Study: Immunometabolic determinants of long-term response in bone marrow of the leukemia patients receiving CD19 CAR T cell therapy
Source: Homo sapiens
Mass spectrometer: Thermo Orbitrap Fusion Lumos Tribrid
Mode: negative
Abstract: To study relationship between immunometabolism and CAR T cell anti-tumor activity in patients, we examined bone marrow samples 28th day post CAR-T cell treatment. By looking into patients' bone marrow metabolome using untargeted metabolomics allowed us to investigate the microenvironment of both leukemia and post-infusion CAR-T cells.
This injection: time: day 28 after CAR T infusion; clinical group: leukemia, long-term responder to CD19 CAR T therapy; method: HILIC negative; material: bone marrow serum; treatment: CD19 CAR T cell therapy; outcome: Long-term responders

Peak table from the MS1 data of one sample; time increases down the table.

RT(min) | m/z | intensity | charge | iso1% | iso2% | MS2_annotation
0.05 | 112.986 | 8.5e6 | - | - | - |
0.06 | 283.264 | 2.0e7 | 1 | 20 | 2 |
0.06 | 255.233 | 1.7e7 | 1 | 18 | 1 |
0.14 | 116.928 | 5.3e6 | - | - | - |
0.17 | 89.024 | 2.8e6 | - | - | - | C3H5O3-
0.22 | 141.017 | 2.8e6 | 1 | 5 | - |
0.33 | 116.928 | 6.1e6 | - | - | - |
0.37 | 89.024 | 3.3e6 | 1 | 4 | - | C3H5O3-
0.45 | 116.929 | 5.8e6 | - | - | - |
0.45 | 89.025 | 3.0e6 | - | - | - | C3H5O3-
0.52 | 89.024 | 3.1e6 | - | - | - | C3H5O3-
0.54 | 89.025 | 2.8e6 | - | - | - | C3H5O3-
0.60 | 116.928 | 6.4e6 | - | - | - |
0.61 | 112.986 | 1.2e7 | - | - | - |
0.66 | 89.024 | 3.3e6 | - | - | - | C3H5O3-
0.67 | 116.928 | 6.5e6 | - | - | - |
0.71 | 398.937 | 1.8e6 | 1 | 6 | 4 |
0.72 | 298.943 | 2.9e7 | 1 | 4 | 4 |
0.72 | 116.929 | 6.9e6 | - | - | - |
0.74 | 244.908 | 8.9e6 | 1 | 8 | 96 |
0.74 | 248.902 | 2.8e6 | 1 | 8 | 10 |
0.76 | 220.941 | 2.8e6 | 1 | 7 | 62 | C7H3Cl2O4-
0.76 | 371.027 | 2.7e6 | 1 | 17 | - |
0.76 | 310.838 | 2.3e6 | 1 | 8 | 42 |
0.76 | 266.888 | 2.0e6 | 1 | 8 | 23 |
0.76 | 264.891 | 1.7e6 | 1 | 7 | - |
0.78 | 259.028 | 9.5e7 | 1 | 11 | 4 |
0.78 | 179.071 | 6.8e6 | 1 | 10 | - |
0.79 | 432.014 | 2.4e7 | 1 | 16 | 7 |
0.79 | 215.002 | 5.5e6 | 1 | 9 | 4 | C8H7O5S-
0.79 | 352.057 | 3.9e6 | 1 | 15 | - |
0.79 | 374.034 | 3.1e6 | 1 | 17 | - |
0.80 | 204.981 | 2.0e6 | 1 | 6 | - | C6H5O6S-
0.80 | 435.958 | 1.8e6 | - | - | - |
0.81 | 230.997 | 2.9e8 | 1 | 9 | 4 |
0.81 | 151.040 | 2.1e7 | 1 | 8 | 1 |
0.81 | 464.004 | 5.8e6 | 1 | 18 | 8 |
0.81 | 271.065 | 2.0e6 | 1 | 9 | - |
0.81 | 359.117 | 1.6e6 | 1 | 21 | - |
0.82 | 188.986 | 6.0e7 | 1 | 7 | 4 | C6H5O5S-
0.82 | 213.023 | 5.8e6 | 1 | 8 | 3 | C9H9O4S-
0.82 | 109.029 | 2.9e6 | 1 | 6 | - | C6H5O2-
0.83 | 273.080 | 1.5e8 | 1 | 13 | 4 | C12H17O5S-
0.83 | 199.007 | 7.6e6 | 1 | 8 | 4 | C8H7O4S-
0.83 | 201.023 | 4.2e6 | 1 | 18 | 5 |
0.84 | 473.283 | 7.6e6 | 1 | 31 | 5 | C28H42O4P-
0.86 | 187.007 | 1.4e8 | 1 | 7 | 4 | C7H7O4S-
0.86 | 465.305 | 2.1e7 | 1 | 29 | - |
0.86 | 172.991 | 1.9e7 | 1 | 6 | 4 |
0.86 | 507.352 | 6.4e6 | 1 | 33 | - |
0.86 | 289.075 | 6.2e6 | 1 | 12 | 4 |
0.86 | 265.148 | 4.0e6 | - | - | - |
0.86 | 107.050 | 3.5e6 | 1 | 8 | - |
0.86 | 79.957 | 1.6e6 | - | - | - |
0.86 | 493.336 | 1.6e6 | 1 | 35 | - |
0.88 | 153.019 | 9.8e6 | 1 | 7 | - |
0.88 | 275.023 | 6.8e6 | 1 | 10 | 5 | C10H11O7S-
0.88 | 479.284 | 4.7e6 | 1 | 29 | - |
0.88 | 223.098 | 4.1e6 | - | - | - |
0.89 | 165.041 | 1.6e7 | 1 | 4 | 6 |
0.89 | 313.079 | 1.1e7 | 1 | 22 | 14 |
0.89 | 91.022 | 4.4e6 | - | - | - |
0.89 | 149.010 | 4.3e6 | 1 | 3 | 7 |
0.89 | 297.047 | 4.1e6 | 1 | 17 | 12 |
0.89 | 166.040 | 1.6e6 | 1 | 8 | - |
0.90 | 203.002 | 2.9e6 | 1 | 7 | - |
0.90 | 240.059 | 2.5e6 | - | - | - |
0.90 | 225.025 | 1.9e6 | - | - | - |
0.90 | 251.060 | 1.5e6 | - | - | - |
0.90 | 367.264 | 1.1e7 | 1 | 27 | - |
0.90 | 204.946 | 4.4e6 | - | - | - | C7H3Cl2O3-
0.90 | 245.049 | 4.3e6 | - | - | - | C10H13O5S-
0.90 | 250.145 | 3.5e6 | 1 | 14 | - |
0.90 | 206.943 | 2.8e6 | - | - | - |
0.90 | 481.300 | 1.5e6 | 1 | 34 | - |
0.91 | 448.009 | 3.3e7 | 1 | 18 | 8 |
0.91 | 368.052 | 3.2e6 | 1 | 15 | - |
0.91 | 350.042 | 2.8e6 | 1 | 16 | - |
0.91 | 429.108 | 2.4e6 | 1 | 32 | 20 |
0.91 | 229.997 | 1.7e6 | - | - | - |
0.91 | 469.991 | 1.7e6 | - | - | - |
0.92 | 391.180 | 2.3e6 | - | - | - |
0.92 | 491.284 | 1.7e6 | - | - | - |
0.93 | 339.200 | 3.3e7 | 1 | 21 | 4 |
0.93 | 289.075 | 5.5e6 | 1 | 12 | - |
0.93 | 355.089 | 2.3e6 | - | - | - |
0.94 | 325.184 | 8.1e7 | 1 | 20 | 4 | C18H29O3S-
0.94 | 381.374 | 1.3e7 | 1 | 27 | - |
0.94 | 391.358 | 9.7e6 | - | - | - |
0.94 | 393.374 | 8.3e6 | 1 | 27 | - |
0.94 | 395.390 | 7.6e6 | 1 | 26 | - |
0.94 | 379.358 | 5.7e6 | - | - | - |
0.94 | 345.101 | 5.7e6 | 1 | 17 | - |
0.94 | 427.216 | 1.9e6 | - | - | - |
0.95 | 239.060 | 1.5e8 | - | - | - | C8H15O6S-
0.95 | 223.028 | 1.3e8 | - | - | - |
0.95 | 311.169 | 1.1e8 | 1 | 19 | 4 | C17H27O3S-
0.95 | 240.060 | 2.0e7 | - | - | - |
0.95 | 224.028 | 1.8e7 | 1 | 9 | 5 |
0.95 | 241.057 | 1.6e7 | - | - | - |
0.95 | 365.343 | 1.6e7 | - | - | - |
0.95 | 225.025 | 1.2e7 | - | - | - |
0.95 | 374.245 | 1.0e7 | - | - | - |
0.95 | 353.343 | 9.0e6 | 1 | 26 | - |
0.95 | 367.358 | 4.6e6 | - | - | - |
0.95 | 389.343 | 3.9e6 | - | - | - |
0.95 | 377.343 | 3.8e6 | - | - | - |
0.95 | 419.353 | 2.8e6 | - | - | - |
0.95 | 445.354 | 1.5e6 | - | - | - |
0.96 | 417.323 | 1.1e8 | 1 | 25 | 4 | C23H45O6-
0.96 | 297.153 | 4.5e7 | 1 | 18 | 4 | C16H25O3S-
0.96 | 367.158 | 3.7e7 | 1 | 22 | 4 |
0.96 | 311.296 | 1.8e7 | 1 | 22 | - |
0.96 | 357.280 | 1.0e7 | - | - | - |
0.96 | 337.311 | 8.5e6 | - | - | - |
0.96 | 333.280 | 7.7e6 | - | - | - |
0.96 | 363.327 | 7.0e6 | - | - | - |
0.96 | 433.369 | 6.9e6 | 1 | 29 | - |
0.96 | 359.296 | 6.1e6 | - | - | - |
0.96 | 335.296 | 5.1e6 | - | - | - |
0.96 | 339.327 | 5.1e6 | 1 | 21 | - |
0.96 | 435.385 | 4.1e6 | 1 | 34 | - |
0.96 | 393.278 | 3.7e6 | - | - | - |
0.96 | 351.327 | 3.3e6 | - | - | - |
0.96 | 431.353 | 3.1e6 | 1 | 30 | - |
0.96 | 423.185 | 1.9e6 | - | - | - |
0.96 | 193.123 | 1.7e6 | - | - | - |
0.97 | 283.264 | 2.0e8 | 1 | 20 | 2 |
0.97 | 329.249 | 1.0e8 | 1 | 26 | - | C22H33O2-
0.97 | 309.280 | 6.3e7 | 1 | 22 | - |
0.97 | 331.264 | 5.9e7 | 1 | 23 | - |
0.97 | 411.385 | 4.9e7 | 1 | 26 | - | C26H51O3-
0.97 | 307.264 | 4.6e7 | 1 | 21 | - |
0.97 | 415.307 | 1.7e7 | 1 | 27 | - |
0.97 | 423.385 | 1.5e7 | 1 | 32 | - |
0.97 | 639.558 | 1.3e7 | - | - | - |
0.97 | 397.333 | 1.0e7 | 1 | 24 | - |
0.97 | 295.264 | 9.0e6 | 1 | 21 | - |
0.97 | 425.400 | 6.5e6 | - | - | - |
0.97 | 377.200 | 6.3e6 | 1 | 21 | - |
0.97 | 355.264 | 5.4e6 | - | - | - |
0.97 | 641.572 | 4.6e6 | - | - | - |
0.97 | 437.400 | 2.0e6 | - | - | - |
0.98 | 281.248 | 1.3e9 | 1 | 20 | 2 |
0.98 | 327.233 | 2.9e8 | 1 | 23 | - |
0.98 | 303.233 | 1.5e8 | 1 | 22 | - | FA 20:4, C20H32O2 [M-H]-
0.98 | 389.291 | 7.0e7 | 1 | 22 | 3 |
0.98 | 305.249 | 5.4e7 | 1 | 22 | - |
0.98 | 397.369 | 4.1e7 | 1 | 26 | - |
0.98 | 369.174 | 4.1e7 | 1 | 21 | 4 |
0.98 | 409.369 | 2.0e7 | 1 | 26 | - |
0.98 | 421.369 | 1.2e7 | 1 | 32 | - |
0.98 | 611.526 | 1.0e7 | 1 | 51 | - |
0.98 | 427.380 | 6.2e6 | 1 | 25 | - |
0.98 | 413.364 | 5.8e6 | - | - | - |
0.98 | 637.542 | 5.7e6 | 1 | 37 | - |
0.98 | 407.353 | 5.4e6 | 1 | 31 | - |
0.98 | 395.353 | 3.8e6 | 1 | 29 | - |
0.98 | 613.541 | 2.9e6 | - | - | - |
0.98 | 70.313 | 2.6e6 | - | - | - |
0.98 | 413.291 | 2.1e6 | - | - | - |
0.98 | 563.504 | 2.0e6 | 1 | 32 | - |
0.98 | 353.307 | 1.9e6 | - | - | - |
0.98 | 70.312 | 1.8e6 | - | - | - |
0.98 | 178.296 | 1.8e6 | - | - | - |
0.99 | 279.233 | 9.9e8 | 1 | 20 | - | C18H31O2-
0.99 | 255.233 | 2.2e8 | 1 | 17 | 1 |
0.99 | 277.218 | 1.4e8 | 1 | 19 | - |
0.99 | 301.217 | 2.4e7 | 1 | 18 | - |
0.99 | 441.359 | 1.5e7 | 1 | 21 | - |
0.99 | 609.511 | 6.9e6 | - | - | - |
0.99 | 267.233 | 6.9e6 | 1 | 16 | - |
0.99 | 369.337 | 5.6e6 | - | - | - |
0.99 | 269.249 | 4.6e6 | 1 | 22 | - |
0.99 | 212.002 | 3.8e6 | - | - | - |
0.99 | 365.246 | 2.9e6 | 1 | 27 | 27 |
0.99 | 339.290 | 2.8e6 | - | - | - |
0.99 | 325.275 | 2.2e6 | - | - | - |
0.99 | 171.103 | 2.2e6 | - | - | - |
0.99 | 635.526 | 1.9e6 | - | - | - |
0.99 | 465.395 | 1.7e6 | - | - | - |
1.00 | 253.217 | 7.1e7 | 1 | 17 | - |
1.00 | 583.257 | 2.1e7 | 1 | 41 | - |
1.00 | 441.395 | 2.1e7 | 1 | 31 | - |
1.00 | 559.473 | 1.2e7 | 1 | 36 | - |
1.00 | 439.380 | 1.0e7 | 1 | 30 | - |
1.00 | 227.202 | 9.5e6 | - | - | - |
1.00 | 297.244 | 9.4e6 | 1 | 21 | - |
1.00 | 249.150 | 7.7e6 | - | - | - |
1.00 | 437.364 | 7.7e6 | 1 | 28 | - |
1.00 | 447.312 | 6.9e6 | 1 | 33 | - |
1.00 | 121.066 | 5.8e6 | - | - | - |
1.00 | 249.186 | 5.6e6 | - | - | - |
1.00 | 551.468 | 5.2e6 | 1 | 38 | - |
1.00 | 561.489 | 4.4e6 | 1 | 51 | - |
1.00 | 251.202 | 3.4e6 | - | - | - |
1.00 | 311.259 | 3.1e6 | - | - | - |
1.00 | 533.458 | 2.8e6 | - | - | - |
1.00 | 275.202 | 2.5e6 | - | - | - |
1.00 | 431.302 | 2.0e6 | - | - | - |
